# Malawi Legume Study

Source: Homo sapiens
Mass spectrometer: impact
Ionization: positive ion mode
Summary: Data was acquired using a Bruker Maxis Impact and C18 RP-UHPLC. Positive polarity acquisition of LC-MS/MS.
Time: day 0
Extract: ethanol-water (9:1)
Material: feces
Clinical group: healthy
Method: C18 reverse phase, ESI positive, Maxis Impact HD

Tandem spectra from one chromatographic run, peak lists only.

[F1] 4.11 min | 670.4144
| m/z | rel. int. |
|---|---|
| 80.055 | 304 |
| 87.046 | 95 |
| 89.060 | 623 |
| 90.061 | 87 |
| 102.066 | 248 |
| 111.074 | 111 |
| 117.091 | 87 |
| 124.080 | 238 |
| 131.073 | 151 |
| 133.086 | 999 |
| 144.077 | 87 |
| 146.096 | 67 |
| 164.109 | 125 |
| 166.098 | 67 |
| 173.109 | 73 |
| 175.093 | 89 |
| 177.114 | 455 |
| 178.115 | 77 |
| 188.098 | 103 |
| 207.790 | 66 |
| 221.136 | 181 |
| 232.122 | 91 |
| 243.151 | 220 |
| 265.164 | 75 |
| 276.159 | 81 |
| 279.799 | 73 |
| 280.152 | 67 |
| 302.069 | 67 |
| 314.882 | 70 |
| 315.204 | 75 |
| 331.187 | 95 |
| 368.739 | 67 |
| 385.229 | 75 |
| 395.018 | 72 |
| 410.211 | 67 |
| 659.569 | 77 |

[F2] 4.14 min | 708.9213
| m/z | rel. int. |
|---|---|
| 80.054 | 86 |
| 87.042 | 142 |
| 89.060 | 678 |
| 124.080 | 263 |
| 133.085 | 999 |
| 134.090 | 128 |
| 146.094 | 161 |
| 161.118 | 80 |
| 166.093 | 155 |
| 175.097 | 113 |
| 177.113 | 627 |
| 188.104 | 210 |
| 190.121 | 188 |
| 199.129 | 109 |
| 210.118 | 65 |
| 219.119 | 66 |
| 221.135 | 258 |
| 232.128 | 99 |
| 243.152 | 234 |
| 265.162 | 195 |
| 271.169 | 57 |
| 285.847 | 116 |
| 287.163 | 98 |
| 297.175 | 73 |
| 336.871 | 57 |
| 375.218 | 57 |
| 395.664 | 59 |
| 612.238 | 67 |
| 635.392 | 72 |
| 639.380 | 62 |
| 701.408 | 69 |
| 702.187 | 86 |
| 703.405 | 60 |
| 704.905 | 86 |
| 706.683 | 82 |
| 708.916 | 113 |

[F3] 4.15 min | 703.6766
| m/z | rel. int. |
|---|---|
| 80.054 | 94 |
| 87.042 | 72 |
| 89.058 | 441 |
| 102.066 | 145 |
| 117.090 | 126 |
| 124.081 | 141 |
| 133.085 | 999 |
| 144.076 | 128 |
| 146.095 | 185 |
| 166.091 | 124 |
| 177.115 | 207 |
| 178.116 | 77 |
| 188.107 | 120 |
| 190.125 | 120 |
| 199.123 | 162 |
| 203.103 | 50 |
| 210.116 | 67 |
| 221.143 | 270 |
| 232.128 | 90 |
| 243.148 | 77 |
| 265.166 | 193 |
| 300.197 | 55 |
| 303.702 | 56 |
| 307.937 | 65 |
| 309.698 | 67 |
| 322.927 | 59 |
| 323.842 | 56 |
| 325.924 | 52 |
| 353.190 | 50 |
| 354.201 | 80 |
| 369.736 | 72 |
| 413.759 | 72 |
| 573.352 | 56 |
| 623.908 | 53 |
| 644.004 | 94 |
| 687.772 | 51 |

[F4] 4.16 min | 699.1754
| m/z | rel. int. |
|---|---|
| 89.060 | 975 |
| 124.080 | 461 |
| 131.069 | 125 |
| 133.085 | 999 |
| 135.083 | 103 |
| 146.089 | 231 |
| 155.100 | 188 |
| 164.107 | 152 |
| 168.105 | 240 |
| 175.096 | 188 |
| 175.829 | 103 |
| 177.111 | 480 |
| 178.111 | 112 |
| 188.107 | 106 |
| 190.119 | 392 |
| 199.125 | 629 |
| 200.793 | 109 |
| 208.144 | 103 |
| 210.117 | 137 |
| 221.137 | 319 |
| 243.145 | 176 |
| 251.148 | 128 |
| 252.163 | 106 |
| 279.835 | 118 |
| 287.152 | 149 |
| 287.182 | 146 |
| 315.864 | 109 |
| 329.854 | 115 |
| 351.956 | 115 |
| 398.014 | 106 |
| 523.522 | 155 |
| 547.107 | 109 |
| 581.730 | 112 |
| 599.557 | 109 |
| 665.329 | 112 |
| 697.327 | 109 |

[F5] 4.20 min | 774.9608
| m/z | rel. int. |
|---|---|
| 80.054 | 185 |
| 87.046 | 121 |
| 89.060 | 493 |
| 102.066 | 106 |
| 117.093 | 132 |
| 124.081 | 191 |
| 131.072 | 79 |
| 133.086 | 999 |
| 134.088 | 62 |
| 144.078 | 99 |
| 146.093 | 180 |
| 166.089 | 190 |
| 168.108 | 92 |
| 177.113 | 432 |
| 188.109 | 102 |
| 190.121 | 154 |
| 199.125 | 186 |
| 210.117 | 70 |
| 219.118 | 132 |
| 221.137 | 275 |
| 232.123 | 72 |
| 235.805 | 110 |
| 254.143 | 130 |
| 265.168 | 85 |
| 276.158 | 109 |
| 286.177 | 66 |
| 309.196 | 74 |
| 341.204 | 77 |
| 353.217 | 70 |
| 367.238 | 74 |
| 485.294 | 95 |
| 768.952 | 62 |
| 771.730 | 64 |
| 772.487 | 142 |
| 772.733 | 69 |
| 773.188 | 121 |

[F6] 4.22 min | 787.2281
| m/z | rel. int. |
|---|---|
| 80.054 | 180 |
| 87.043 | 160 |
| 89.059 | 895 |
| 102.067 | 136 |
| 113.058 | 94 |
| 117.089 | 145 |
| 124.081 | 359 |
| 131.069 | 65 |
| 133.085 | 999 |
| 144.078 | 77 |
| 146.093 | 244 |
| 155.097 | 250 |
| 161.116 | 154 |
| 166.091 | 101 |
| 168.105 | 145 |
| 175.090 | 149 |
| 177.112 | 465 |
| 178.115 | 96 |
| 190.120 | 106 |
| 199.126 | 186 |
| 212.137 | 76 |
| 221.138 | 224 |
| 234.138 | 90 |
| 243.158 | 70 |
| 265.114 | 63 |
| 265.161 | 240 |
| 279.822 | 77 |
| 283.180 | 67 |
| 285.843 | 80 |
| 292.830 | 75 |
| 353.208 | 72 |
| 781.707 | 63 |
| 785.243 | 101 |
| 785.443 | 81 |
| 785.706 | 130 |
| 787.217 | 81 |

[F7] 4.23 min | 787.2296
| m/z | rel. int. |
|---|---|
| 80.055 | 101 |
| 87.043 | 195 |
| 89.059 | 773 |
| 102.069 | 195 |
| 107.072 | 84 |
| 124.081 | 112 |
| 133.084 | 999 |
| 144.074 | 105 |
| 146.092 | 100 |
| 155.100 | 251 |
| 166.089 | 108 |
| 168.106 | 176 |
| 175.101 | 60 |
| 176.104 | 58 |
| 177.112 | 470 |
| 190.118 | 65 |
| 199.125 | 276 |
| 212.134 | 55 |
| 219.120 | 71 |
| 221.138 | 186 |
| 232.127 | 55 |
| 235.813 | 72 |
| 240.103 | 55 |
| 243.152 | 193 |
| 254.141 | 99 |
| 263.279 | 57 |
| 265.169 | 134 |
| 279.849 | 93 |
| 283.173 | 63 |
| 285.845 | 79 |
| 300.849 | 90 |
| 314.869 | 87 |
| 485.301 | 56 |
| 784.713 | 124 |
| 784.965 | 122 |
| 785.707 | 85 |

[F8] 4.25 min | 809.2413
| m/z | rel. int. |
|---|---|
| 80.054 | 120 |
| 87.042 | 245 |
| 89.059 | 953 |
| 102.068 | 252 |
| 117.091 | 230 |
| 124.081 | 260 |
| 133.085 | 999 |
| 134.088 | 69 |
| 146.091 | 143 |
| 155.076 | 74 |
| 155.097 | 163 |
| 166.091 | 99 |
| 168.104 | 180 |
| 175.095 | 172 |
| 177.111 | 800 |
| 188.102 | 94 |
| 199.126 | 163 |
| 219.120 | 152 |
| 221.107 | 69 |
| 221.138 | 216 |
| 243.148 | 156 |
| 265.163 | 342 |
| 285.843 | 74 |
| 307.240 | 72 |
| 309.189 | 127 |
| 315.191 | 66 |
| 330.219 | 68 |
| 353.208 | 69 |
| 353.249 | 83 |
| 397.244 | 87 |
| 407.277 | 148 |
| 503.309 | 73 |
| 544.669 | 77 |
| 773.440 | 89 |
| 806.236 | 67 |
| 806.477 | 111 |

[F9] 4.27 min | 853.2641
| m/z | rel. int. |
|---|---|
| 80.054 | 207 |
| 87.042 | 136 |
| 89.059 | 617 |
| 113.062 | 60 |
| 117.089 | 153 |
| 124.080 | 262 |
| 131.068 | 130 |
| 133.085 | 999 |
| 144.079 | 64 |
| 146.093 | 92 |
| 155.099 | 156 |
| 159.100 | 51 |
| 164.102 | 72 |
| 166.090 | 95 |
| 168.110 | 65 |
| 175.093 | 135 |
| 177.111 | 781 |
| 188.098 | 47 |
| 199.126 | 164 |
| 205.143 | 49 |
| 212.134 | 87 |
| 219.122 | 56 |
| 221.137 | 408 |
| 232.130 | 62 |
| 243.152 | 287 |
| 265.164 | 429 |
| 277.813 | 48 |
| 287.178 | 135 |
| 309.188 | 78 |
| 397.239 | 56 |
| 485.288 | 78 |
| 617.379 | 68 |
| 850.509 | 54 |
| 850.774 | 82 |
| 851.010 | 88 |
| 851.739 | 115 |

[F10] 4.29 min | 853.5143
| m/z | rel. int. |
|---|---|
| 87.042 | 219 |
| 89.057 | 411 |
| 102.066 | 71 |
| 117.091 | 122 |
| 124.084 | 134 |
| 131.066 | 229 |
| 133.085 | 999 |
| 146.093 | 172 |
| 161.114 | 105 |
| 168.107 | 178 |
| 169.113 | 79 |
| 177.109 | 310 |
| 199.120 | 93 |
| 208.128 | 71 |
| 212.136 | 128 |
| 221.139 | 434 |
| 232.129 | 87 |
| 233.071 | 111 |
| 243.153 | 286 |
| 265.170 | 101 |
| 279.833 | 83 |
| 280.168 | 89 |
| 287.179 | 205 |
| 309.191 | 71 |
| 356.814 | 69 |
| 422.007 | 75 |
| 448.958 | 75 |
| 490.103 | 73 |
| 534.844 | 75 |
| 683.418 | 69 |
| 731.764 | 69 |
| 780.440 | 105 |
| 849.436 | 69 |
| 850.750 | 107 |
| 851.669 | 95 |
| 852.006 | 148 |

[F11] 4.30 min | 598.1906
| m/z | rel. int. |
|---|---|
| 80.054 | 169 |
| 87.043 | 151 |
| 89.059 | 752 |
| 90.062 | 31 |
| 102.066 | 306 |
| 111.072 | 43 |
| 117.090 | 66 |
| 124.079 | 415 |
| 131.069 | 85 |
| 133.084 | 999 |
| 134.089 | 65 |
| 144.075 | 88 |
| 146.092 | 324 |
| 155.098 | 273 |
| 164.102 | 44 |
| 166.088 | 143 |
| 168.106 | 219 |
| 175.094 | 68 |
| 177.111 | 715 |
| 178.112 | 44 |
| 188.101 | 105 |
| 190.118 | 109 |
| 199.123 | 215 |
| 210.114 | 87 |
| 212.131 | 44 |
| 221.136 | 296 |
| 232.127 | 63 |
| 243.149 | 93 |
| 254.141 | 64 |
| 265.161 | 98 |
| 283.172 | 36 |

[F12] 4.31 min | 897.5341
| m/z | rel. int. |
|---|---|
| 87.042 | 138 |
| 89.059 | 570 |
| 102.067 | 171 |
| 111.073 | 57 |
| 117.089 | 60 |
| 124.081 | 269 |
| 133.084 | 999 |
| 134.086 | 64 |
| 146.092 | 116 |
| 155.098 | 102 |
| 166.089 | 83 |
| 168.106 | 194 |
| 175.091 | 77 |
| 177.108 | 634 |
| 188.098 | 65 |
| 199.126 | 64 |
| 219.120 | 59 |
| 221.137 | 140 |
| 243.146 | 137 |
| 256.157 | 63 |
| 263.156 | 59 |
| 265.162 | 314 |
| 266.166 | 63 |
| 287.175 | 115 |
| 309.193 | 90 |
| 398.246 | 63 |
| 406.255 | 56 |
| 442.267 | 57 |
| 847.477 | 57 |
| 893.784 | 71 |
| 894.764 | 120 |
| 895.017 | 92 |
| 895.280 | 65 |
| 895.773 | 63 |
| 896.016 | 88 |
| 897.545 | 122 |

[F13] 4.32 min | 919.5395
| m/z | rel. int. |
|---|---|
| 80.054 | 90 |
| 87.042 | 107 |
| 89.057 | 602 |
| 102.065 | 102 |
| 117.088 | 174 |
| 124.078 | 153 |
| 131.067 | 89 |
| 133.083 | 999 |
| 146.093 | 83 |
| 155.097 | 85 |
| 161.114 | 133 |
| 166.088 | 55 |
| 168.101 | 116 |
| 175.091 | 95 |
| 177.081 | 55 |
| 177.110 | 585 |
| 182.054 | 58 |
| 199.121 | 159 |
| 212.130 | 77 |
| 219.115 | 69 |
| 221.134 | 406 |
| 243.141 | 96 |
| 265.161 | 197 |
| 287.171 | 136 |
| 309.187 | 125 |
| 353.209 | 154 |
| 441.265 | 107 |
| 472.281 | 60 |
| 916.243 | 60 |
| 916.542 | 125 |
| 916.778 | 85 |
| 917.029 | 97 |
| 917.245 | 62 |
| 917.529 | 66 |
| 917.786 | 128 |
| 918.012 | 159 |

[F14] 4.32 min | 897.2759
| m/z | rel. int. |
|---|---|
| 80.053 | 69 |
| 87.041 | 116 |
| 89.059 | 571 |
| 102.067 | 249 |
| 117.090 | 120 |
| 124.077 | 412 |
| 133.084 | 999 |
| 177.108 | 363 |
| 178.114 | 157 |
| 180.109 | 73 |
| 190.120 | 128 |
| 197.222 | 75 |
| 199.123 | 104 |
| 221.136 | 481 |
| 243.146 | 273 |
| 264.812 | 75 |
| 265.157 | 143 |
| 287.171 | 96 |
| 300.136 | 75 |
| 346.719 | 69 |
| 353.714 | 108 |
| 397.228 | 126 |
| 421.894 | 71 |
| 428.774 | 77 |
| 441.264 | 112 |
| 482.938 | 71 |
| 573.186 | 80 |
| 573.335 | 75 |
| 625.294 | 80 |
| 658.362 | 73 |
| 685.297 | 90 |
| 742.726 | 82 |
| 745.451 | 77 |
| 865.653 | 71 |
| 894.045 | 73 |
| 894.784 | 157 |

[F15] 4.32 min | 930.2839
| m/z | rel. int. |
|---|---|
| 80.051 | 122 |
| 89.058 | 791 |
| 100.047 | 90 |
| 113.058 | 68 |
| 117.090 | 285 |
| 124.076 | 117 |
| 131.069 | 79 |
| 133.083 | 999 |
| 134.086 | 82 |
| 135.088 | 86 |
| 155.098 | 130 |
| 161.113 | 91 |
| 177.109 | 626 |
| 195.077 | 69 |
| 211.114 | 69 |
| 219.121 | 104 |
| 221.131 | 630 |
| 243.150 | 159 |
| 265.162 | 225 |
| 287.172 | 142 |
| 309.193 | 80 |
| 337.101 | 95 |
| 338.692 | 97 |
| 373.229 | 93 |
| 388.242 | 91 |
| 441.249 | 79 |
| 777.435 | 73 |
| 926.832 | 124 |
| 927.523 | 113 |
| 927.811 | 177 |
| 928.035 | 95 |
| 928.245 | 104 |
| 928.302 | 91 |
| 928.528 | 161 |
| 928.767 | 80 |

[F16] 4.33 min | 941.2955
| m/z | rel. int. |
|---|---|
| 87.041 | 288 |
| 89.057 | 663 |
| 102.064 | 93 |
| 117.087 | 280 |
| 124.077 | 238 |
| 133.083 | 999 |
| 146.088 | 159 |
| 155.094 | 96 |
| 168.102 | 125 |
| 177.107 | 533 |
| 178.112 | 121 |
| 190.112 | 68 |
| 199.118 | 156 |
| 219.117 | 77 |
| 221.132 | 352 |
| 243.147 | 99 |
| 265.154 | 122 |
| 283.170 | 71 |
| 287.171 | 134 |
| 309.182 | 169 |
| 337.088 | 85 |
| 353.212 | 169 |
| 428.251 | 96 |
| 617.356 | 107 |
| 771.394 | 72 |
| 771.438 | 65 |
| 937.547 | 180 |
| 937.780 | 128 |
| 938.053 | 107 |
| 938.777 | 234 |
| 939.042 | 290 |
| 939.238 | 74 |
| 939.299 | 140 |
| 939.541 | 152 |
| 939.757 | 77 |
| 939.793 | 68 |

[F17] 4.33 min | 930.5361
| m/z | rel. int. |
|---|---|
| 87.038 | 147 |
| 89.058 | 999 |
| 102.064 | 139 |
| 113.056 | 204 |
| 117.086 | 320 |
| 124.076 | 222 |
| 131.070 | 132 |
| 133.082 | 707 |
| 134.086 | 108 |
| 144.078 | 214 |
| 146.092 | 126 |
| 164.100 | 95 |
| 168.101 | 204 |
| 175.089 | 168 |
| 177.109 | 300 |
| 178.110 | 178 |
| 199.120 | 155 |
| 221.124 | 181 |
| 265.154 | 175 |
| 276.150 | 129 |
| 309.190 | 111 |
| 342.135 | 103 |
| 355.225 | 106 |
| 368.225 | 111 |
| 379.722 | 150 |
| 397.225 | 95 |
| 563.348 | 101 |
| 638.055 | 106 |
| 679.378 | 103 |
| 694.619 | 111 |
| 785.202 | 101 |
| 788.047 | 108 |
| 926.825 | 98 |
| 927.529 | 157 |
| 928.045 | 106 |
| 929.024 | 325 |

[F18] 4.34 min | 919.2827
| m/z | rel. int. |
|---|---|
| 80.056 | 160 |
| 87.041 | 275 |
| 89.058 | 305 |
| 102.063 | 160 |
| 124.078 | 91 |
| 133.082 | 999 |
| 139.047 | 88 |
| 146.090 | 209 |
| 147.034 | 85 |
| 157.083 | 99 |
| 166.090 | 237 |
| 168.102 | 149 |
| 171.083 | 129 |
| 174.064 | 85 |
| 175.092 | 121 |
| 177.107 | 696 |
| 191.124 | 94 |
| 199.119 | 140 |
| 221.132 | 405 |
| 254.143 | 121 |
| 265.160 | 162 |
| 299.125 | 107 |
| 327.170 | 102 |
| 399.005 | 124 |
| 556.460 | 102 |
| 633.839 | 102 |
| 724.658 | 85 |
| 739.340 | 88 |
| 766.406 | 94 |
| 766.824 | 85 |
| 793.432 | 96 |
| 836.480 | 94 |
| 916.243 | 116 |
| 916.513 | 149 |
| 916.679 | 121 |
| 916.761 | 154 |

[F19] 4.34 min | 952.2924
| m/z | rel. int. |
|---|---|
| 87.043 | 344 |
| 89.058 | 999 |
| 124.076 | 600 |
| 131.065 | 222 |
| 133.083 | 899 |
| 137.059 | 116 |
| 141.081 | 122 |
| 144.069 | 215 |
| 146.090 | 202 |
| 177.106 | 328 |
| 178.111 | 145 |
| 190.109 | 170 |
| 199.116 | 125 |
| 202.110 | 161 |
| 219.108 | 125 |
| 221.111 | 138 |
| 221.136 | 183 |
| 265.156 | 424 |
| 283.168 | 151 |
| 291.168 | 112 |
| 299.134 | 206 |
| 309.184 | 138 |
| 311.174 | 112 |
| 337.095 | 154 |
| 353.205 | 241 |
| 571.329 | 154 |
| 595.315 | 135 |
| 599.387 | 119 |
| 648.396 | 129 |
| 903.934 | 151 |
| 948.545 | 145 |
| 948.818 | 151 |
| 949.098 | 151 |
| 949.319 | 125 |
| 949.574 | 173 |
| 952.281 | 424 |

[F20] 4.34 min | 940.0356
| m/z | rel. int. |
|---|---|
| 80.051 | 169 |
| 82.051 | 107 |
| 88.046 | 107 |
| 89.057 | 999 |
| 117.085 | 305 |
| 131.068 | 234 |
| 132.072 | 187 |
| 133.081 | 978 |
| 134.088 | 104 |
| 166.096 | 110 |
| 168.104 | 122 |
| 177.106 | 614 |
| 186.053 | 133 |
| 190.117 | 249 |
| 199.123 | 107 |
| 221.134 | 554 |
| 231.143 | 98 |
| 243.145 | 290 |
| 265.157 | 293 |
| 283.169 | 148 |
| 285.151 | 136 |
| 309.179 | 119 |
| 353.211 | 163 |
| 357.699 | 119 |
| 439.254 | 145 |
| 441.264 | 104 |
| 472.290 | 154 |
| 560.326 | 154 |
| 600.143 | 104 |
| 653.090 | 122 |
| 842.500 | 107 |
| 935.473 | 113 |
| 936.583 | 139 |
| 937.294 | 178 |
| 938.123 | 107 |
| 940.043 | 160 |

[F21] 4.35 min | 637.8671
| m/z | rel. int. |
|---|---|
| 80.052 | 185 |
| 87.041 | 200 |
| 89.057 | 777 |
| 90.060 | 40 |
| 102.064 | 270 |
| 107.066 | 32 |
| 111.070 | 35 |
| 117.087 | 108 |
| 124.076 | 462 |
| 131.066 | 72 |
| 133.081 | 999 |
| 134.085 | 59 |
| 144.073 | 79 |
| 146.089 | 316 |
| 155.094 | 255 |
| 159.097 | 30 |
| 164.099 | 42 |
| 166.085 | 89 |
| 168.102 | 226 |
| 175.091 | 75 |
| 177.106 | 689 |
| 178.109 | 52 |
| 188.097 | 129 |
| 190.115 | 74 |
| 199.119 | 221 |
| 210.109 | 85 |
| 212.128 | 50 |
| 219.113 | 38 |
| 221.131 | 327 |
| 232.123 | 87 |
| 243.144 | 114 |
| 254.136 | 50 |
| 265.156 | 119 |
| 309.182 | 54 |

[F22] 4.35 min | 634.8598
| m/z | rel. int. |
|---|---|
| 80.052 | 155 |
| 87.041 | 193 |
| 89.056 | 806 |
| 90.061 | 46 |
| 102.064 | 318 |
| 113.054 | 31 |
| 117.086 | 111 |
| 124.077 | 362 |
| 131.065 | 82 |
| 133.081 | 999 |
| 134.084 | 84 |
| 144.073 | 88 |
| 146.089 | 283 |
| 155.094 | 179 |
| 164.099 | 31 |
| 166.084 | 78 |
| 168.101 | 159 |
| 175.089 | 52 |
| 177.106 | 700 |
| 178.110 | 54 |
| 188.097 | 85 |
| 190.114 | 48 |
| 199.119 | 182 |
| 210.110 | 67 |
| 212.124 | 30 |
| 221.131 | 267 |
| 232.122 | 92 |
| 234.136 | 44 |
| 243.142 | 96 |
| 254.137 | 45 |
| 265.157 | 104 |
| 309.175 | 34 |
| 481.246 | 32 |

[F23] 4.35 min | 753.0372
| m/z | rel. int. |
|---|---|
| 80.051 | 161 |
| 87.042 | 174 |
| 89.056 | 692 |
| 102.063 | 265 |
| 113.058 | 68 |
| 117.087 | 65 |
| 124.075 | 292 |
| 131.067 | 61 |
| 133.081 | 999 |
| 144.069 | 79 |
| 146.088 | 126 |
| 155.093 | 221 |
| 168.101 | 300 |
| 175.091 | 111 |
| 177.105 | 646 |
| 190.114 | 171 |
| 196.077 | 63 |
| 199.118 | 230 |
| 210.111 | 136 |
| 218.095 | 67 |
| 221.131 | 280 |
| 222.133 | 65 |
| 226.085 | 72 |
| 232.118 | 79 |
| 243.138 | 164 |
| 245.129 | 81 |
| 254.134 | 133 |
| 265.151 | 200 |
| 276.144 | 97 |
| 285.838 | 61 |
| 300.844 | 76 |
| 309.180 | 62 |
| 472.525 | 70 |
| 529.303 | 78 |
| 701.375 | 63 |
| 748.419 | 71 |

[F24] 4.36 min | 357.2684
| m/z | rel. int. |
|---|---|
| 95.084 | 48 |
| 97.984 | 36 |
| 109.100 | 86 |
| 119.082 | 83 |
| 135.112 | 36 |
| 138.982 | 41 |
| 146.110 | 41 |
| 147.112 | 56 |
| 159.105 | 42 |
| 163.071 | 104 |
| 163.122 | 42 |
| 163.142 | 56 |
| 169.121 | 38 |
| 175.156 | 41 |
| 176.150 | 44 |
| 186.010 | 45 |
| 191.977 | 38 |
| 193.119 | 62 |
| 195.126 | 36 |
| 201.162 | 45 |
| 203.173 | 44 |
| 217.137 | 38 |
| 229.149 | 36 |
| 241.209 | 41 |
| 244.199 | 36 |
| 247.159 | 94 |
| 255.965 | 39 |
| 261.184 | 91 |
| 309.046 | 44 |
| 316.669 | 51 |
| 332.299 | 39 |
| 339.259 | 119 |
| 342.700 | 41 |
| 353.027 | 38 |
| 355.245 | 51 |
| 357.270 | 999 |

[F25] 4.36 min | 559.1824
| m/z | rel. int. |
|---|---|
| 80.052 | 335 |
| 87.041 | 204 |
| 89.057 | 999 |
| 102.064 | 400 |
| 111.069 | 59 |
| 117.087 | 86 |
| 124.077 | 409 |
| 131.065 | 45 |
| 133.082 | 986 |
| 134.085 | 43 |
| 144.073 | 127 |
| 146.090 | 312 |
| 155.095 | 318 |
| 164.099 | 32 |
| 166.085 | 114 |
| 168.102 | 155 |
| 175.088 | 73 |
| 177.107 | 559 |
| 188.097 | 135 |
| 190.116 | 80 |
| 199.121 | 195 |
| 210.110 | 86 |
| 219.114 | 38 |
| 221.132 | 202 |
| 232.121 | 43 |
| 239.142 | 35 |
| 243.146 | 70 |
| 265.156 | 60 |
| 287.169 | 33 |
| 309.178 | 31 |

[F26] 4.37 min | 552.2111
| m/z | rel. int. |
|---|---|
| 80.052 | 421 |
| 87.041 | 142 |
| 89.056 | 999 |
| 90.060 | 69 |
| 102.065 | 429 |
| 111.070 | 71 |
| 115.070 | 37 |
| 117.086 | 32 |
| 124.077 | 439 |
| 131.069 | 57 |
| 133.082 | 940 |
| 134.086 | 47 |
| 144.073 | 115 |
| 146.089 | 358 |
| 155.095 | 191 |
| 166.084 | 102 |
| 168.102 | 158 |
| 175.090 | 85 |
| 177.107 | 523 |
| 188.098 | 122 |
| 190.113 | 81 |
| 199.122 | 135 |
| 210.110 | 71 |
| 212.130 | 61 |
| 219.117 | 32 |
| 221.130 | 228 |
| 222.137 | 40 |
| 243.143 | 52 |
| 254.136 | 62 |
| 276.150 | 76 |
| 371.216 | 55 |
| 413.230 | 46 |
| 463.232 | 32 |
| 511.191 | 31 |
| 529.201 | 110 |
| 547.315 | 33 |

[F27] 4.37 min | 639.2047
| m/z | rel. int. |
|---|---|
| 80.051 | 214 |
| 87.041 | 187 |
| 89.057 | 909 |
| 102.064 | 317 |
| 107.066 | 49 |
| 113.057 | 50 |
| 115.072 | 43 |
| 117.087 | 47 |
| 124.077 | 402 |
| 131.065 | 42 |
| 133.082 | 999 |
| 134.085 | 77 |
| 137.059 | 41 |
| 144.071 | 107 |
| 146.090 | 328 |
| 155.094 | 245 |
| 159.096 | 55 |
| 166.086 | 104 |
| 168.103 | 191 |
| 177.107 | 687 |
| 178.109 | 46 |
| 188.097 | 90 |
| 190.116 | 84 |
| 199.120 | 152 |
| 206.772 | 52 |
| 210.109 | 54 |
| 212.125 | 66 |
| 221.133 | 298 |
| 222.131 | 51 |
| 243.143 | 74 |
| 265.156 | 41 |
| 283.166 | 59 |
| 287.167 | 51 |
| 309.177 | 52 |
| 327.187 | 59 |
| 569.297 | 47 |

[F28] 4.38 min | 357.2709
| m/z | rel. int. |
|---|---|
| 93.069 | 52 |
| 95.066 | 48 |
| 105.031 | 56 |
| 107.085 | 64 |
| 110.100 | 46 |
| 119.085 | 68 |
| 121.099 | 82 |
| 137.129 | 44 |
| 138.099 | 48 |
| 145.100 | 102 |
| 147.112 | 58 |
| 155.001 | 54 |
| 161.127 | 60 |
| 175.139 | 56 |
| 177.144 | 98 |
| 188.153 | 46 |
| 190.951 | 60 |
| 191.134 | 64 |
| 193.113 | 90 |
| 193.147 | 54 |
| 195.021 | 46 |
| 195.136 | 86 |
| 201.154 | 60 |
| 203.143 | 58 |
| 203.181 | 90 |
| 210.124 | 58 |
| 215.173 | 86 |
| 217.194 | 44 |
| 229.185 | 46 |
| 247.164 | 64 |
| 248.913 | 48 |
| 273.930 | 48 |
| 295.875 | 44 |
| 302.210 | 46 |
| 355.276 | 48 |
| 357.273 | 999 |

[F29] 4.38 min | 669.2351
| m/z | rel. int. |
|---|---|
| 80.054 | 165 |
| 87.042 | 108 |
| 89.057 | 742 |
| 102.066 | 227 |
| 107.067 | 32 |
| 117.088 | 76 |
| 124.078 | 280 |
| 131.066 | 58 |
| 133.083 | 999 |
| 134.085 | 38 |
| 144.074 | 114 |
| 146.091 | 328 |
| 155.095 | 160 |
| 157.082 | 35 |
| 159.098 | 47 |
| 161.112 | 33 |
| 166.087 | 118 |
| 168.105 | 151 |
| 175.093 | 55 |
| 177.109 | 548 |
| 178.113 | 40 |
| 188.101 | 110 |
| 190.117 | 103 |
| 199.122 | 152 |
| 210.111 | 47 |
| 212.129 | 85 |
| 221.135 | 194 |
| 232.128 | 85 |
| 243.145 | 107 |
| 254.137 | 54 |
| 265.158 | 104 |
| 283.170 | 32 |
| 309.180 | 45 |
| 459.267 | 37 |

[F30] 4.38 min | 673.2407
| m/z | rel. int. |
|---|---|
| 80.052 | 254 |
| 87.042 | 205 |
| 89.058 | 879 |
| 90.062 | 71 |
| 102.066 | 290 |
| 117.089 | 77 |
| 124.078 | 300 |
| 131.066 | 84 |
| 133.083 | 999 |
| 134.085 | 59 |
| 144.074 | 95 |
| 146.092 | 335 |
| 155.095 | 195 |
| 164.103 | 60 |
| 166.084 | 115 |
| 168.105 | 223 |
| 175.092 | 69 |
| 177.109 | 713 |
| 188.101 | 117 |
| 190.117 | 103 |
| 199.121 | 166 |
| 210.112 | 78 |
| 212.131 | 72 |
| 219.116 | 47 |
| 221.134 | 307 |
| 232.126 | 67 |
| 243.144 | 103 |
| 254.135 | 58 |
| 265.157 | 149 |
| 276.150 | 50 |
| 283.174 | 44 |
| 287.173 | 36 |
| 309.188 | 50 |
| 327.200 | 50 |
| 353.199 | 35 |
| 657.352 | 46 |

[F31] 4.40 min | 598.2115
| m/z | rel. int. |
|---|---|
| 80.053 | 242 |
| 87.042 | 147 |
| 89.058 | 976 |
| 90.061 | 48 |
| 102.066 | 467 |
| 107.069 | 40 |
| 111.071 | 37 |
| 115.071 | 37 |
| 117.089 | 80 |
| 124.079 | 411 |
| 131.067 | 75 |
| 133.084 | 999 |
| 134.090 | 48 |
| 144.075 | 82 |
| 146.091 | 369 |
| 155.096 | 208 |
| 164.099 | 46 |
| 166.087 | 103 |
| 168.104 | 205 |
| 175.091 | 66 |
| 177.109 | 676 |
| 188.103 | 100 |
| 190.117 | 114 |
| 199.122 | 150 |
| 210.114 | 104 |
| 212.130 | 54 |
| 219.118 | 40 |
| 221.135 | 224 |
| 232.127 | 70 |
| 239.144 | 37 |
| 243.147 | 85 |
| 254.138 | 48 |
| 265.160 | 63 |
| 276.152 | 43 |
| 283.172 | 57 |
| 309.187 | 46 |

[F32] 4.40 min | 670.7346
| m/z | rel. int. |
|---|---|
| 80.053 | 223 |
| 87.043 | 168 |
| 89.058 | 913 |
| 102.066 | 205 |
| 107.068 | 56 |
| 113.058 | 57 |
| 117.087 | 97 |
| 124.079 | 340 |
| 125.085 | 64 |
| 131.071 | 83 |
| 133.084 | 999 |
| 134.086 | 62 |
| 144.073 | 86 |
| 146.092 | 407 |
| 155.098 | 149 |
| 166.092 | 73 |
| 168.104 | 210 |
| 175.093 | 155 |
| 177.109 | 544 |
| 186.114 | 57 |
| 190.116 | 151 |
| 199.119 | 144 |
| 210.111 | 63 |
| 212.130 | 104 |
| 221.135 | 329 |
| 230.149 | 52 |
| 232.124 | 134 |
| 243.146 | 88 |
| 254.140 | 115 |
| 263.143 | 49 |
| 265.158 | 119 |
| 281.164 | 54 |
| 298.167 | 59 |
| 351.209 | 49 |
| 443.278 | 52 |
| 527.295 | 57 |

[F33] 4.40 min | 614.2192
| m/z | rel. int. |
|---|---|
| 80.053 | 177 |
| 87.042 | 190 |
| 89.057 | 887 |
| 102.066 | 360 |
| 117.088 | 112 |
| 124.079 | 350 |
| 131.067 | 88 |
| 133.083 | 999 |
| 134.089 | 52 |
| 144.075 | 169 |
| 146.092 | 296 |
| 155.098 | 149 |
| 166.087 | 165 |
| 168.104 | 117 |
| 175.097 | 114 |
| 177.109 | 652 |
| 178.113 | 79 |
| 188.100 | 217 |
| 190.118 | 119 |
| 199.089 | 58 |
| 199.122 | 134 |
| 210.114 | 119 |
| 212.129 | 63 |
| 221.135 | 242 |
| 232.125 | 157 |
| 243.144 | 106 |
| 254.139 | 65 |
| 265.158 | 77 |
| 276.150 | 103 |
| 279.814 | 52 |
| 283.169 | 51 |
| 287.145 | 53 |
| 294.829 | 44 |
| 309.189 | 45 |
| 525.286 | 54 |
| 569.311 | 64 |

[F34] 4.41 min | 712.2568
| m/z | rel. int. |
|---|---|
| 80.053 | 126 |
| 87.042 | 288 |
| 89.058 | 614 |
| 90.060 | 47 |
| 102.068 | 150 |
| 113.058 | 56 |
| 117.090 | 54 |
| 124.078 | 260 |
| 131.069 | 60 |
| 133.084 | 999 |
| 134.087 | 54 |
| 144.073 | 88 |
| 146.091 | 150 |
| 155.096 | 150 |
| 166.084 | 62 |
| 168.104 | 227 |
| 175.096 | 67 |
| 177.109 | 546 |
| 178.117 | 49 |
| 188.100 | 76 |
| 199.089 | 48 |
| 199.118 | 67 |
| 210.112 | 37 |
| 221.133 | 250 |
| 222.144 | 53 |
| 232.124 | 101 |
| 243.147 | 135 |
| 254.139 | 108 |
| 265.160 | 158 |
| 271.141 | 45 |
| 309.191 | 83 |
| 337.198 | 44 |
| 353.208 | 43 |
| 507.271 | 47 |
| 701.406 | 41 |
| 708.886 | 37 |

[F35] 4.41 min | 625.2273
| m/z | rel. int. |
|---|---|
| 80.052 | 30 |
| 87.042 | 40 |
| 89.058 | 184 |
| 102.067 | 81 |
| 124.078 | 59 |
| 133.084 | 204 |
| 144.074 | 51 |
| 146.091 | 50 |
| 155.099 | 36 |
| 166.088 | 57 |
| 168.104 | 49 |
| 177.108 | 110 |
| 188.099 | 36 |
| 199.122 | 36 |
| 221.136 | 61 |
| 245.933 | 47 |
| 393.964 | 46 |
| 477.983 | 42 |
| 539.995 | 82 |
| 558.009 | 37 |
| 621.948 | 41 |
| 622.019 | 999 |
| 623.023 | 223 |

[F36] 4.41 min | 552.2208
| m/z | rel. int. |
|---|---|
| 80.054 | 275 |
| 87.042 | 220 |
| 89.058 | 999 |
| 102.066 | 475 |
| 107.071 | 140 |
| 117.089 | 125 |
| 124.077 | 573 |
| 131.069 | 144 |
| 133.083 | 970 |
| 144.074 | 160 |
| 146.071 | 127 |
| 146.089 | 282 |
| 155.098 | 210 |
| 166.088 | 304 |
| 168.106 | 171 |
| 171.120 | 105 |
| 177.109 | 522 |
| 188.099 | 315 |
| 190.115 | 173 |
| 193.103 | 113 |
| 207.056 | 148 |
| 210.114 | 220 |
| 221.134 | 117 |
| 279.817 | 134 |
| 337.099 | 218 |
| 396.221 | 99 |
| 407.052 | 105 |
| 413.230 | 183 |
| 431.243 | 253 |
| 432.243 | 127 |
| 494.187 | 125 |
| 511.203 | 117 |
| 525.280 | 119 |
| 529.212 | 467 |
| 530.211 | 148 |
| 531.208 | 138 |

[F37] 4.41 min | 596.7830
| m/z | rel. int. |
|---|---|
| 80.055 | 218 |
| 87.044 | 190 |
| 89.058 | 809 |
| 90.061 | 48 |
| 102.066 | 364 |
| 107.069 | 81 |
| 111.074 | 43 |
| 113.056 | 38 |
| 117.088 | 80 |
| 124.079 | 472 |
| 131.068 | 59 |
| 133.084 | 999 |
| 134.091 | 52 |
| 144.075 | 81 |
| 146.091 | 202 |
| 155.097 | 209 |
| 164.096 | 53 |
| 166.089 | 85 |
| 168.102 | 94 |
| 169.119 | 38 |
| 175.091 | 106 |
| 177.109 | 709 |
| 188.102 | 133 |
| 190.118 | 70 |
| 199.122 | 150 |
| 207.788 | 68 |
| 210.120 | 82 |
| 212.133 | 76 |
| 221.134 | 228 |
| 232.130 | 108 |
| 243.150 | 74 |
| 254.140 | 65 |
| 276.150 | 61 |
| 283.172 | 55 |
| 301.836 | 41 |
| 309.168 | 55 |

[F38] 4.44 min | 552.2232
| m/z | rel. int. |
|---|---|
| 80.054 | 456 |
| 87.041 | 280 |
| 89.058 | 997 |
| 90.063 | 105 |
| 102.065 | 361 |
| 117.090 | 111 |
| 124.079 | 356 |
| 133.084 | 488 |
| 134.086 | 134 |
| 144.075 | 419 |
| 146.090 | 211 |
| 155.100 | 271 |
| 166.095 | 155 |
| 168.105 | 105 |
| 177.112 | 596 |
| 199.122 | 116 |
| 221.126 | 208 |
| 235.790 | 166 |
| 251.084 | 121 |
| 254.142 | 256 |
| 276.155 | 174 |
| 303.164 | 105 |
| 337.099 | 261 |
| 355.956 | 174 |
| 413.224 | 227 |
| 413.262 | 108 |
| 414.236 | 129 |
| 431.237 | 192 |
| 463.245 | 137 |
| 481.271 | 103 |
| 493.186 | 121 |
| 506.276 | 142 |
| 511.199 | 271 |
| 529.205 | 999 |
| 530.212 | 192 |
| 535.798 | 132 |

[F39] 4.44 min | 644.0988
| m/z | rel. int. |
|---|---|
| 80.055 | 461 |
| 87.041 | 85 |
| 89.057 | 999 |
| 102.064 | 283 |
| 115.074 | 75 |
| 117.087 | 222 |
| 124.080 | 448 |
| 133.084 | 886 |
| 142.093 | 96 |
| 144.075 | 103 |
| 146.093 | 342 |
| 155.096 | 469 |
| 159.099 | 87 |
| 166.085 | 128 |
| 168.107 | 265 |
| 177.110 | 617 |
| 188.100 | 249 |
| 190.115 | 116 |
| 199.124 | 216 |
| 207.788 | 108 |
| 210.118 | 119 |
| 221.140 | 172 |
| 243.154 | 114 |
| 254.142 | 149 |
| 265.165 | 162 |
| 279.820 | 92 |
| 317.852 | 75 |
| 337.102 | 87 |
| 444.254 | 77 |
| 461.937 | 80 |
| 463.261 | 101 |
| 479.250 | 78 |
| 572.490 | 74 |
| 638.180 | 90 |
| 641.931 | 74 |
| 642.333 | 82 |

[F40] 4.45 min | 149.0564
| m/z | rel. int. |
|---|---|
| 91.902 | 26 |
| 103.035 | 24 |
| 105.030 | 149 |
| 106.035 | 29 |
| 133.035 | 16 |
| 137.054 | 19 |
| 149.057 | 999 |
